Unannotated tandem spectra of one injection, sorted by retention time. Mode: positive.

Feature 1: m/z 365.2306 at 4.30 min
peak(130.048, 12) peak(163.076, 13) peak(169.101, 13) peak(199.151, 12) peak(265.179, 13) peak(284.161, 12) peak(333.132, 12) peak(347.234, 12) peak(363.216, 22) peak(365.227, 100)

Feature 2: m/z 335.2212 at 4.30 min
peak(158.055, 43) peak(167.068, 86) peak(245.141, 37) peak(246.189, 35) peak(248.173, 44) peak(259.168, 35) peak(295.196, 44) peak(305.088, 42) peak(311.152, 45) peak(335.220, 100)

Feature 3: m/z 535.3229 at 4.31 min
peak(87.044, 12) peak(168.109, 14) peak(201.136, 13) peak(279.158, 15) peak(309.168, 21) peak(419.243, 15) peak(433.660, 12) peak(515.289, 13) peak(533.304, 52) peak(535.323, 100)

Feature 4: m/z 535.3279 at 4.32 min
peak(80.057, 50) peak(133.089, 46) peak(243.145, 48) peak(280.109, 45) peak(295.164, 47) peak(327.138, 65) peak(354.218, 49) peak(506.220, 48) peak(515.303, 54) peak(533.305, 100)

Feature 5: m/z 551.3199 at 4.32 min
peak(133.091, 39) peak(143.105, 36) peak(155.099, 39) peak(189.163, 35) peak(206.089, 36) peak(223.071, 36) peak(383.121, 36) peak(407.236, 58) peak(536.293, 36) peak(549.325, 100)

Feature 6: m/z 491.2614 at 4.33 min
peak(265.144, 32) peak(283.157, 33) peak(335.186, 26) peak(429.224, 22) peak(453.252, 36) peak(454.265, 29) peak(471.255, 27) peak(476.277, 23) peak(489.318, 27) peak(491.267, 100)

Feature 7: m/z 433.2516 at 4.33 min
peak(97.102, 19) peak(125.095, 18) peak(171.108, 20) peak(189.113, 33) peak(227.129, 67) peak(245.140, 100) peak(246.143, 29) peak(398.230, 18) peak(415.234, 57) peak(433.252, 71)

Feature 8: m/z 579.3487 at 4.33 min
peak(133.091, 19) peak(146.095, 28) peak(168.111, 25) peak(177.113, 21) peak(188.100, 28) peak(276.160, 19) peak(438.243, 23) peak(463.259, 20) peak(577.335, 83) peak(579.349, 100)

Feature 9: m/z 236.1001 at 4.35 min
peak(97.103, 24) peak(117.071, 26) peak(125.090, 24) peak(139.059, 24) peak(169.062, 25) peak(173.131, 24) peak(175.150, 28) peak(176.121, 23) peak(209.049, 43) peak(236.098, 100)

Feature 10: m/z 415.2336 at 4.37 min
peak(107.086, 15) peak(125.095, 53) peak(133.095, 19) peak(171.101, 35) peak(189.110, 31) peak(227.128, 16) peak(342.142, 17) peak(387.214, 16) peak(399.236, 24) peak(415.233, 100)

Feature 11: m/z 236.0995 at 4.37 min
peak(113.100, 45) peak(115.077, 42) peak(115.092, 41) peak(190.076, 48) peak(193.081, 57) peak(196.029, 42) peak(199.146, 36) peak(206.083, 40) peak(229.999, 39) peak(236.099, 100)

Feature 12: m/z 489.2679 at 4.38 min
peak(126.095, 44) peak(174.138, 46) peak(177.131, 45) peak(227.129, 100) peak(245.139, 100) peak(245.191, 43) peak(277.179, 41) peak(293.179, 62) peak(471.261, 48) peak(489.271, 69)

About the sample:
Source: Homo sapiens
Acquired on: maXis
Study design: Molecular traces left on hands and phones were sampled from volunteers, repeated 4 months after a first collection. The study asks how stable personal skin and lifestyle chemistry is on hands and phones over time.
Sample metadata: method: maXis Impact, ESI positive; extract: ethanol-water (1:1); time: 4 months after first collection (Time2); material: phone surface swab
Study: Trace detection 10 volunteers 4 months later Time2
